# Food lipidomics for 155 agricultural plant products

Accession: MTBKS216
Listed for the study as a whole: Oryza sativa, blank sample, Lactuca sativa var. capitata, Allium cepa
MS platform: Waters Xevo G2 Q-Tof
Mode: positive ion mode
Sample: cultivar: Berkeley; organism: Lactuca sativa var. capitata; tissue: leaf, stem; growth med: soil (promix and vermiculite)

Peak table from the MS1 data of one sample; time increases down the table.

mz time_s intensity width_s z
689.507 763 3.3e2 2 -
714.496 763 9.3e2 2 1
671.470 763 3.5e2 2 -
169.135 763 5.4e2 4 -
188.962 764 1.1e3 2 -
712.488 764 1.0e3 4 -
691.510 764 6.0e2 1 -
716.539 764 4.6e2 4 -
693.437 764 3.2e2 1 -
391.289 765 6.1e2 2 -
695.467 765 5.9e2 5 -
190.956 765 8.5e2 7 -
171.134 766 2.9e2 2 -
715.501 766 1.0e3 2 -
575.500 766 3.6e2 6 -
171.156 766 3.0e2 2 -
241.202 767 5.3e2 2 -
713.494 767 3.8e2 3 -
149.931 767 1.1e3 5 -
766.521 767 3.1e2 1 -
710.477 767 3.5e2 3 -
713.481 767 3.9e2 2 -
712.489 768 1.0e3 6 -
714.504 768 1.5e3 7 -
673.481 768 4.4e2 2 -
690.508 768 1.3e3 8 -
188.958 768 1.0e3 7 -
688.487 768 7.1e2 3 -
169.130 768 3.9e2 3 -
690.499 769 1.1e3 3 1
716.519 769 5.6e2 8 -
391.287 769 5.3e2 3 -
692.521 769 3.6e2 3 -
171.146 769 3.5e2 5 -
714.504 770 1.5e3 3 -
710.469 770 3.5e2 2 -
118.085 770 5.1e2 2 -
495.835 770 4.0e2 2 -
170.129 770 1.1e3 11 -
688.501 770 4.3e2 2 1
695.463 771 4.9e2 2 -
714.512 771 1.1e3 2 1
716.533 771 4.2e2 2 -
575.493 771 2.9e2 4 -
183.152 772 5.6e2 2 -
149.925 773 8.0e2 3 -
713.479 773 4.0e2 2 -
171.151 773 4.7e2 2 -
689.498 774 2.9e2 2 -
129.104 774 5.7e2 2 -
712.480 774 5.6e2 2 -
188.963 774 5.5e2 4 -
183.151 774 3.8e2 2 -
714.502 775 1.3e3 4 1
169.129 775 3.0e2 1 -
186.041 775 3.9e2 3 -
171.148 775 3.8e2 2 -
691.500 776 4.2e2 2 -
1276.373 776 5.6e2 3 -
688.500 777 2.9e2 2 -
691.509 778 5.3e2 1 -
391.294 778 4.4e2 2 -
690.496 778 8.3e2 2 -
697.470 778 7.5e2 2 -
710.473 779 5.4e2 3 -
1270.392 779 4.4e2 2 -
170.132 779 4.2e2 3 -
688.480 779 3.1e2 3 -
147.934 779 9.7e2 6 -
190.960 780 7.9e2 5 -
169.135 780 3.2e2 1 -
200.061 780 5.6e2 9 -
1276.016 780 3.1e2 5 -
149.933 780 1.1e3 6 -
171.156 780 4.4e2 1 -
1271.355 780 5.0e2 2 -
188.960 781 7.7e2 3 -
690.497 781 5.0e2 2 -
1275.703 781 3.3e2 5 -
957.286 781 3.3e2 3 -
147.931 781 8.1e2 2 -
712.498 782 4.5e2 3 -
129.103 782 6.4e2 2 -
690.509 782 4.0e2 2 -
171.156 783 4.5e2 1 -
1276.043 783 4.8e2 4 -
146.978 783 4.3e2 3 -
714.493 784 4.9e2 3 -
188.961 784 6.5e2 1 -
690.495 785 4.5e2 1 -
147.934 785 1.0e3 5 -
181.026 785 2.9e2 2 -
149.934 785 7.3e2 6 -
170.131 785 6.2e2 10 -
712.491 785 3.2e2 2 -
197.003 786 4.7e2 2 -
197.001 786 4.0e2 3 -
188.957 787 1.0e3 3 -
190.960 787 7.3e2 5 -
690.507 787 4.3e2 2 -
